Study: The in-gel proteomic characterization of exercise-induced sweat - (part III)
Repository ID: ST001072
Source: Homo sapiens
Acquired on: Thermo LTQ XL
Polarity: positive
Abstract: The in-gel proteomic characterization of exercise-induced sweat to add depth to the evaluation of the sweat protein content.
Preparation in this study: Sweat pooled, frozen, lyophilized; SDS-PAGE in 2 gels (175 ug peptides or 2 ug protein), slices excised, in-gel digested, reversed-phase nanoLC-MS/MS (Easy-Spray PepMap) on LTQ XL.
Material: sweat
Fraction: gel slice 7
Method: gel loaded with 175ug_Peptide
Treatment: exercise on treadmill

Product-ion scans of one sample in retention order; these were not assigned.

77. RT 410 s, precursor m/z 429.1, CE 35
341.0 [1000]
410.7 [272]
358.6 [66]
411.8 [43]
428.8 [40]
375.0 [31]
387.1 [30]
384.8 [25]
386.3 [22]

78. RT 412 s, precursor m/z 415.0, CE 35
326.9 [1000]
396.9 [235]
344.8 [98]
398.9 [32]

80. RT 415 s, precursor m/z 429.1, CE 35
341.1 [1000]
410.8 [218]
358.4 [81]
353.3 [30]
359.0 [27]
392.9 [26]

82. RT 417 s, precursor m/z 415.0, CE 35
327.0 [1000]
396.9 [91]
344.6 [58]
399.3 [31]

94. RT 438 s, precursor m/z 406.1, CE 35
388.0 [1000]
226.1 [225]
244.1 [191]
389.0 [151]
203.0 [137]
390.1 [131]
362.2 [87]
347.2 [79]
386.9 [69]
346.2 [62]
208.1 [39]
316.0 [35]
304.9 [35]
286.2 [32]
273.2 [30]
361.3 [26]
363.1 [25]
355.5 [24]
318.1 [23]
324.8 [23]

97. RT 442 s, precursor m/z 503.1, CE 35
485.0 [1000]
281.1 [829]
484.3 [319]
415.3 [309]
443.3 [212]
466.8 [209]
468.1 [160]
444.9 [142]
458.5 [124]
401.3 [124]
465.3 [112]
417.0 [109]
389.1 [108]
375.2 [91]
472.0 [87]
190.1 [86]
459.4 [82]
421.2 [81]
487.7 [73]
221.0 [72]
486.2 [69]
475.2 [67]

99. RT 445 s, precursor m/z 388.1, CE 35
208.1 [1000]
226.0 [935]
369.8 [852]
202.9 [216]
343.9 [143]
370.7 [140]
352.0 [133]
303.1 [132]
185.0 [121]
307.1 [111]
358.2 [97]
328.1 [88]
268.1 [87]
209.7 [79]
327.1 [74]
309.2 [69]
244.2 [69]
387.8 [66]
340.1 [65]
227.6 [62]
329.2 [58]
344.9 [55]

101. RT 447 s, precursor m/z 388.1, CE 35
369.9 [1000]
370.8 [668]
226.2 [587]
208.1 [434]
353.0 [227]
203.1 [203]
289.7 [202]
351.8 [164]
345.0 [152]
307.9 [134]
343.1 [125]
316.0 [116]
343.9 [116]
357.1 [106]
359.5 [90]
301.9 [90]
335.0 [80]
291.1 [79]
274.6 [72]
295.1 [71]
316.8 [71]
351.0 [68]

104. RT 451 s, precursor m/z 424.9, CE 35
159.0 [1000]
406.9 [455]
406.3 [323]
331.0 [219]
330.0 [75]
310.9 [57]
348.6 [48]
380.2 [47]
407.8 [44]
289.2 [39]
332.3 [38]
381.0 [37]
405.3 [36]
383.3 [36]
304.9 [31]
355.1 [31]
382.2 [31]
309.8 [30]
367.0 [29]
354.2 [29]
396.3 [25]
379.1 [24]

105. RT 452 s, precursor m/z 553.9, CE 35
537.0 [1000]
460.7 [795]
441.0 [774]
536.0 [676]
439.8 [284]
459.8 [270]
418.9 [265]
538.0 [240]
510.2 [220]
509.2 [147]
518.6 [129]
534.5 [114]
478.7 [113]
493.4 [104]
526.6 [95]
396.0 [93]
511.2 [81]
513.9 [81]
445.6 [80]
269.8 [78]
494.1 [69]
397.0 [69]

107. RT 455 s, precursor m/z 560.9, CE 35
543.0 [1000]
542.3 [667]
466.9 [643]
424.9 [582]
446.9 [494]
516.1 [303]
158.8 [285]
560.6 [213]
517.1 [153]
528.9 [141]
479.2 [129]
543.8 [109]
524.2 [108]
499.8 [105]
432.4 [102]
484.1 [92]
464.3 [90]
463.3 [87]
519.7 [78]
402.7 [69]
293.3 [67]
423.9 [59]

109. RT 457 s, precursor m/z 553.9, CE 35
535.9 [1000]
535.0 [653]
439.1 [475]
158.8 [455]
417.2 [310]
440.1 [308]
460.0 [217]
418.1 [195]
536.8 [193]
459.0 [116]
474.3 [104]
521.5 [100]
434.1 [98]
512.9 [96]
553.9 [96]
394.8 [81]
268.5 [78]
508.7 [70]
477.3 [66]
457.9 [65]
534.0 [61]
464.4 [61]

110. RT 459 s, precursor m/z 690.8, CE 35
672.7 [1000]
555.0 [565]
596.5 [487]
576.1 [464]
577.0 [463]
673.7 [288]
671.7 [279]
646.3 [270]
597.2 [233]
554.0 [230]
691.1 [155]
437.7 [131]
615.9 [127]
484.2 [126]
644.5 [114]
647.1 [99]
594.1 [98]
543.2 [96]
528.5 [91]
632.1 [89]
629.5 [88]
610.8 [85]

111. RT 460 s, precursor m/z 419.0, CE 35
400.9 [1000]
324.9 [221]
402.9 [219]
304.7 [149]
328.8 [75]
401.9 [64]
375.3 [53]
418.8 [48]
330.0 [40]
360.8 [32]
282.9 [28]
387.1 [28]
257.0 [28]
322.5 [26]

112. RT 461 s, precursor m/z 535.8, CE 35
422.0 [1000]
439.7 [403]
517.9 [321]
517.0 [215]
421.2 [199]
519.1 [176]
520.2 [151]
521.1 [85]
438.4 [77]
440.8 [68]
492.0 [63]
398.9 [53]
535.6 [49]
508.9 [40]
490.9 [38]
400.0 [38]
441.9 [37]
474.3 [36]
507.7 [33]
506.0 [33]
435.7 [33]
394.2 [31]

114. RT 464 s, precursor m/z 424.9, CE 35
158.9 [1000]
406.9 [283]
406.1 [185]
331.0 [142]
424.8 [53]
310.9 [53]
289.0 [43]
395.7 [37]
353.0 [31]
393.4 [31]
310.2 [28]
381.1 [27]
331.8 [26]
383.9 [25]
407.9 [22]
392.1 [20]

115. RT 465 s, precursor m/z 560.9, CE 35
542.9 [1000]
425.0 [917]
541.9 [717]
466.8 [525]
446.5 [415]
516.9 [392]
424.0 [380]
447.4 [267]
560.6 [244]
492.9 [177]
465.9 [168]
159.0 [150]
489.8 [137]
543.9 [135]
523.1 [132]
416.4 [121]
531.3 [118]
368.4 [107]
559.2 [106]
474.2 [97]
501.1 [95]
380.8 [95]

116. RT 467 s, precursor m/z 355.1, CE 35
267.1 [1000]
284.8 [133]
336.9 [123]
266.5 [43]
338.9 [22]

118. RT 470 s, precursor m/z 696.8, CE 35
560.8 [1000]
679.0 [113]
582.9 [100]
581.8 [76]
696.9 [32]
680.1 [28]
407.2 [26]
600.9 [25]

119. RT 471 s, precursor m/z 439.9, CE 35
421.9 [1000]
422.8 [969]
159.0 [885]
423.9 [364]
397.2 [200]
395.9 [140]
440.0 [130]
326.0 [123]
347.1 [119]
346.3 [95]
410.4 [75]
350.2 [73]
399.4 [71]
378.3 [62]
305.0 [60]
370.1 [55]
258.6 [44]
262.0 [43]
367.9 [42]
369.2 [41]
327.2 [40]
394.6 [40]

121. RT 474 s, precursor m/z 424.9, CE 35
158.9 [1000]
406.8 [222]
331.0 [149]
405.5 [63]
311.0 [54]
407.8 [29]
329.9 [25]
346.6 [21]

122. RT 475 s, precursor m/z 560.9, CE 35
542.3 [1000]
425.0 [765]
467.1 [571]
543.1 [520]
447.0 [463]
466.4 [455]
517.0 [251]
446.0 [216]
516.2 [206]
158.9 [177]
498.1 [176]
439.6 [143]
525.3 [143]
423.9 [137]
389.0 [127]
338.0 [126]
520.2 [102]
463.4 [90]
345.5 [85]
487.0 [73]
502.7 [72]
543.9 [71]

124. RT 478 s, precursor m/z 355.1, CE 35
267.0 [1000]
285.1 [115]
337.0 [115]
339.1 [73]
284.5 [43]
261.0 [28]
336.0 [21]

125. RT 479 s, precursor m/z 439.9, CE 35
159.0 [1000]
422.0 [647]
422.9 [626]
423.9 [190]
325.9 [131]
439.7 [112]
346.6 [91]
304.9 [83]
327.0 [65]
400.1 [62]
347.3 [61]
397.0 [52]
395.3 [42]
398.4 [40]
396.0 [39]
328.2 [30]
360.9 [21]
303.3 [21]
280.0 [20]

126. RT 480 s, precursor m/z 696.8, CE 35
560.9 [1000]
583.0 [103]
679.0 [69]
678.1 [61]
582.2 [55]
602.6 [53]

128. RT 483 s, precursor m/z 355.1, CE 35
267.0 [1000]
285.1 [95]
337.0 [93]
339.1 [62]
261.0 [36]
284.5 [32]

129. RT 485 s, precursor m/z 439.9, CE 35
159.0 [1000]
421.8 [842]
422.9 [492]
423.8 [411]
346.9 [174]
400.1 [97]
326.9 [96]
304.9 [91]
440.1 [90]
326.1 [79]
397.0 [74]
321.9 [50]
395.8 [49]
345.9 [47]
354.9 [44]
308.2 [43]
365.2 [38]
405.1 [32]
287.0 [31]
377.4 [30]
327.8 [29]
304.0 [28]

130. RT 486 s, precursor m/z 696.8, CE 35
560.9 [1000]
678.9 [88]
582.8 [68]
678.3 [44]
679.5 [30]
603.2 [25]
696.8 [24]
581.9 [22]
600.3 [21]

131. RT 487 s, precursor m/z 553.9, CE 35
535.1 [1000]
440.0 [792]
536.0 [769]
438.8 [719]
158.9 [644]
416.8 [521]
458.8 [433]
460.0 [365]
536.9 [304]
554.0 [271]
457.1 [264]
489.9 [205]
420.4 [161]
533.2 [155]
417.9 [148]
513.1 [148]
484.2 [143]
525.9 [139]
551.8 [138]
474.1 [130]
331.0 [130]
491.1 [122]

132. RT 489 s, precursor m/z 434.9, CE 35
416.9 [1000]
340.8 [784]
416.1 [542]
321.0 [176]
435.0 [124]
339.7 [102]
298.9 [94]
319.4 [93]
358.7 [78]
403.2 [77]
389.2 [71]
257.1 [65]
311.0 [60]
357.9 [60]
420.5 [58]
184.3 [53]
418.0 [52]
298.0 [49]
324.8 [48]
392.1 [48]
318.3 [46]
387.3 [44]

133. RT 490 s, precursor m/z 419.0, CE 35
401.0 [1000]
325.0 [250]
403.1 [220]
304.9 [87]
330.0 [82]
400.2 [78]
331.1 [43]
402.0 [21]

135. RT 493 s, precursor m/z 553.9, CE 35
535.9 [1000]
440.0 [635]
535.1 [420]
417.1 [408]
159.0 [338]
439.0 [312]
481.4 [241]
460.0 [230]
458.3 [198]
345.0 [148]
418.2 [141]
466.0 [130]
553.7 [116]
395.1 [104]
509.4 [104]
416.1 [91]
295.1 [91]
490.7 [90]
510.2 [85]
452.0 [82]
320.3 [76]
462.9 [71]

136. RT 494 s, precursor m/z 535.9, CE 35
421.8 [1000]
439.7 [384]
517.9 [211]
519.0 [122]
516.9 [107]
519.9 [76]
400.2 [45]
441.8 [38]
521.0 [37]
491.2 [35]
536.0 [33]
440.7 [25]

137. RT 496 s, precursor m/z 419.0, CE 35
400.9 [1000]
403.0 [259]
324.9 [219]
304.9 [88]
402.2 [45]
329.8 [31]
386.8 [26]

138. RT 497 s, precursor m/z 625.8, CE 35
607.8 [1000]
606.9 [768]
510.8 [709]
488.7 [706]
511.9 [689]
532.0 [410]
490.0 [344]
531.0 [316]
609.0 [309]
584.4 [275]
537.2 [225]
539.6 [163]
396.1 [148]
585.0 [136]
352.9 [131]
580.8 [130]
625.6 [128]
375.1 [118]
425.1 [108]
349.2 [106]
493.7 [102]
615.8 [101]

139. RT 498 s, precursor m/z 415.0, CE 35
327.0 [1000]
396.9 [202]
344.6 [99]
320.9 [83]
397.8 [78]
300.9 [65]
399.1 [44]
387.2 [32]
370.3 [29]
414.9 [24]
395.8 [21]
329.1 [20]

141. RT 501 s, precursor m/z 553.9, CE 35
535.3 [1000]
439.9 [476]
459.9 [361]
536.1 [340]
438.9 [270]
158.9 [224]
417.6 [194]
468.9 [151]
456.5 [132]
509.2 [105]
418.2 [98]
458.9 [65]
465.0 [65]
461.0 [61]
510.2 [56]
493.1 [56]
357.8 [56]
490.9 [50]
497.5 [46]
290.3 [46]
512.9 [45]
421.0 [44]

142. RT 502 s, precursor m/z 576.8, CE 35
558.9 [1000]
462.9 [405]
483.0 [308]
462.2 [265]
441.0 [201]
515.0 [171]
557.9 [169]
440.1 [127]
559.7 [120]
535.7 [115]
576.5 [99]
375.1 [93]
498.6 [86]
556.9 [82]
456.8 [75]
513.9 [65]
350.1 [64]
401.3 [60]
540.4 [58]
411.0 [52]
532.9 [51]
482.1 [47]

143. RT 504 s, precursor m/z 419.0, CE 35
401.0 [1000]
403.1 [303]
324.9 [254]
400.3 [129]
305.1 [96]
402.0 [79]
304.4 [74]
329.9 [68]
342.8 [51]
330.9 [49]
387.1 [42]
322.7 [40]
329.0 [36]
361.1 [26]
374.8 [25]

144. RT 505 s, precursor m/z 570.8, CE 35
554.9 [1000]
437.0 [987]
554.2 [850]
478.9 [771]
459.0 [565]
555.8 [551]
481.9 [332]
531.6 [270]
436.2 [267]
301.0 [252]
493.0 [193]
475.3 [188]
458.0 [180]
452.9 [174]
536.4 [169]
528.8 [157]
489.0 [151]
526.8 [133]
463.0 [127]
387.0 [111]
424.8 [96]
477.9 [96]

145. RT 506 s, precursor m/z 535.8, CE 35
421.9 [1000]
439.6 [377]
518.0 [255]
517.1 [189]
519.1 [142]
520.2 [114]
421.0 [79]
398.9 [62]
441.8 [58]
491.8 [58]
397.0 [36]
521.2 [35]
366.9 [34]
440.6 [31]
494.8 [26]
491.0 [24]
400.2 [21]
448.9 [21]
507.6 [21]

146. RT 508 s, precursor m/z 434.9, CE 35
416.9 [1000]
341.0 [773]
340.3 [443]
416.0 [270]
417.9 [177]
390.9 [166]
347.7 [116]
393.6 [102]
325.1 [95]
362.8 [84]
163.2 [81]
358.9 [72]
299.0 [72]
321.1 [70]
158.8 [68]
216.1 [63]
410.2 [63]
376.7 [59]
354.8 [53]
283.2 [50]
297.8 [49]
407.3 [48]

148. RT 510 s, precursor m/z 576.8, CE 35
558.7 [1000]
559.6 [737]
483.0 [573]
462.9 [555]
441.1 [550]
576.9 [376]
462.2 [308]
440.3 [249]
557.7 [243]
469.6 [232]
461.6 [190]
474.9 [187]
475.6 [134]
532.5 [131]
485.7 [130]
482.2 [129]
415.2 [125]
258.3 [121]
529.1 [119]
419.1 [113]
535.3 [93]
504.6 [89]

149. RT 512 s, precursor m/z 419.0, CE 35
400.9 [1000]
403.0 [255]
325.1 [191]
304.9 [154]
324.5 [105]
330.0 [56]
402.1 [56]
374.2 [43]
329.2 [32]
374.9 [31]
418.7 [29]

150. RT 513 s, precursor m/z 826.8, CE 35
689.8 [1000]
690.8 [928]
712.8 [858]
808.5 [649]
732.8 [418]
809.4 [279]
711.7 [229]
731.9 [208]
783.1 [163]
784.7 [160]
730.8 [158]
785.8 [127]
753.9 [118]
767.9 [114]
782.5 [107]
563.0 [107]
560.9 [100]
544.9 [97]
726.0 [97]
695.8 [89]
669.0 [84]
649.1 [74]

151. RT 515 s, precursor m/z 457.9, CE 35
439.9 [1000]
159.0 [784]
363.8 [498]
344.0 [403]
457.6 [227]
439.1 [206]
398.7 [169]
343.1 [158]
386.0 [147]
328.9 [146]
440.9 [136]
321.6 [124]
362.4 [85]
429.5 [81]
341.1 [78]
413.3 [73]
346.1 [72]
417.0 [66]
270.3 [58]
349.9 [55]
443.2 [54]
338.2 [52]

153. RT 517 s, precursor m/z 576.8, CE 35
558.6 [1000]
559.4 [251]
462.9 [223]
441.0 [207]
482.9 [189]
462.0 [145]
517.7 [139]
548.9 [135]
457.5 [133]
514.8 [124]
440.2 [123]
560.2 [110]
502.9 [109]
533.5 [98]
482.0 [89]
500.0 [89]
281.0 [85]
291.9 [80]
446.5 [76]
323.9 [73]
483.7 [70]
536.0 [65]

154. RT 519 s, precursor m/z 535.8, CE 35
421.8 [1000]
439.7 [490]
517.8 [295]
519.0 [287]
516.8 [272]
420.9 [100]
442.1 [89]
398.7 [86]
520.0 [84]
491.1 [78]
456.0 [58]
355.2 [58]
521.1 [51]
438.7 [48]
494.6 [44]
399.8 [37]
492.0 [34]
415.4 [31]
459.8 [30]
263.4 [29]
510.8 [28]
440.6 [26]

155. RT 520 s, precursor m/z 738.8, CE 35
721.0 [1000]
602.8 [294]
697.7 [292]
644.6 [270]
625.0 [250]
693.0 [210]
623.8 [205]
601.4 [200]
602.1 [181]
719.8 [177]
738.8 [128]
694.4 [120]
721.9 [98]
662.8 [91]
715.3 [87]
658.4 [86]
566.3 [85]
471.7 [82]
681.2 [78]
616.2 [73]
539.1 [69]
594.1 [68]

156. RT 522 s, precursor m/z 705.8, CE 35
688.7 [1000]
569.8 [443]
570.8 [437]
593.0 [361]
613.1 [315]
612.2 [217]
665.2 [197]
634.8 [189]
689.7 [150]
663.3 [149]
592.0 [147]
648.9 [144]
423.9 [140]
601.2 [135]
307.1 [114]
549.1 [114]
659.0 [106]
551.0 [106]
661.3 [99]
562.3 [91]
518.8 [91]
627.2 [90]

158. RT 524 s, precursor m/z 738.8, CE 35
720.6 [1000]
624.9 [727]
644.9 [724]
601.7 [467]
623.6 [384]
721.6 [259]
637.9 [187]
550.9 [180]
686.0 [180]
675.7 [147]
581.0 [143]
680.1 [137]
738.8 [126]
685.3 [112]
594.9 [105]
529.9 [105]
695.6 [103]
666.6 [99]
546.3 [99]
668.6 [98]
693.7 [84]
642.7 [83]

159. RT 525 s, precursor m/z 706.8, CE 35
688.9 [1000]
592.9 [834]
688.0 [614]
612.8 [606]
571.3 [491]
665.7 [490]
592.1 [299]
443.0 [277]
570.7 [271]
626.8 [269]
570.0 [233]
611.3 [203]
689.8 [193]
423.9 [185]
590.9 [182]
707.0 [170]
647.0 [159]
642.1 [155]
613.4 [153]
670.8 [145]
686.8 [145]
493.3 [138]

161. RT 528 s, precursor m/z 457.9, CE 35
439.8 [1000]
440.8 [315]
343.9 [292]
413.6 [274]
438.7 [189]
322.0 [188]
364.0 [175]
443.0 [174]
386.2 [163]
159.0 [162]
328.2 [154]
396.3 [140]
363.0 [131]
458.0 [124]
414.2 [123]
343.1 [113]
416.3 [111]
360.1 [109]
430.1 [94]
377.8 [74]
289.1 [68]
373.0 [67]

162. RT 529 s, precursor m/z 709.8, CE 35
691.6 [1000]
595.8 [871]
573.0 [417]
436.9 [401]
595.1 [351]
692.6 [283]
616.0 [279]
613.2 [229]
614.0 [197]
700.8 [175]
612.3 [143]
603.2 [140]
633.7 [138]
668.4 [127]
395.3 [126]
567.1 [124]
574.1 [115]
681.9 [114]
483.3 [102]
710.0 [101]
459.2 [98]
608.1 [98]

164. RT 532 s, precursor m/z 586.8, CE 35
568.2 [1000]
569.8 [934]
492.8 [822]
569.0 [769]
473.0 [386]
545.7 [314]
506.8 [312]
491.6 [309]
586.9 [271]
472.0 [266]
451.0 [262]
489.4 [230]
488.4 [222]
490.6 [171]
498.7 [156]
511.0 [139]
540.9 [139]
545.0 [138]
480.2 [137]
552.0 [127]
560.4 [127]
466.7 [122]

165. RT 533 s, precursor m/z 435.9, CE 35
417.9 [1000]
321.8 [540]
342.9 [471]
418.9 [441]
341.0 [324]
416.9 [292]
304.9 [264]
321.1 [184]
356.9 [183]
341.9 [183]
355.9 [152]
435.7 [146]
337.1 [121]
347.1 [72]
390.0 [65]
337.9 [64]
359.7 [58]
394.7 [58]
362.9 [57]
298.9 [53]
339.2 [53]
391.9 [52]

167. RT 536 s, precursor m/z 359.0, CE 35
341.0 [1000]
327.0 [183]
264.9 [134]
358.7 [122]
340.1 [119]
279.1 [87]
271.0 [84]
270.1 [72]
314.6 [54]
313.0 [48]
260.9 [46]
231.3 [43]
344.4 [40]
268.0 [38]
318.1 [35]
343.0 [35]
315.5 [33]
288.0 [33]
331.0 [32]
342.3 [31]
336.6 [30]
338.9 [27]

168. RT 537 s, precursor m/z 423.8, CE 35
405.9 [1000]
329.9 [494]
404.8 [459]
406.9 [255]
379.8 [186]
325.8 [144]
343.9 [108]
271.9 [105]
423.9 [105]
309.0 [98]
342.9 [95]
402.8 [95]
328.9 [87]
394.9 [85]
310.0 [68]
340.9 [67]
387.8 [66]
352.2 [66]
364.1 [63]
345.0 [62]
383.0 [59]
330.7 [54]

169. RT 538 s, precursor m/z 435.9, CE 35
418.0 [1000]
342.8 [648]
322.0 [489]
356.0 [381]
418.9 [374]
417.2 [299]
304.8 [210]
340.9 [203]
357.0 [200]
337.7 [180]
342.0 [161]
395.0 [132]
435.9 [116]
321.3 [114]
354.9 [100]
373.8 [99]
392.0 [86]
362.1 [78]
345.5 [69]
336.6 [67]
364.1 [64]
416.4 [60]

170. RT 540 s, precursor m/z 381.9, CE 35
284.9 [1000]
364.9 [552]
364.1 [247]
365.9 [173]
283.7 [104]
303.0 [89]
342.0 [64]
302.1 [57]
164.9 [56]
366.9 [49]
289.0 [46]
288.0 [39]
262.9 [30]
301.2 [25]
291.8 [25]
354.1 [23]
269.1 [23]
346.9 [22]
339.1 [22]
338.3 [21]
362.1 [21]
327.1 [21]
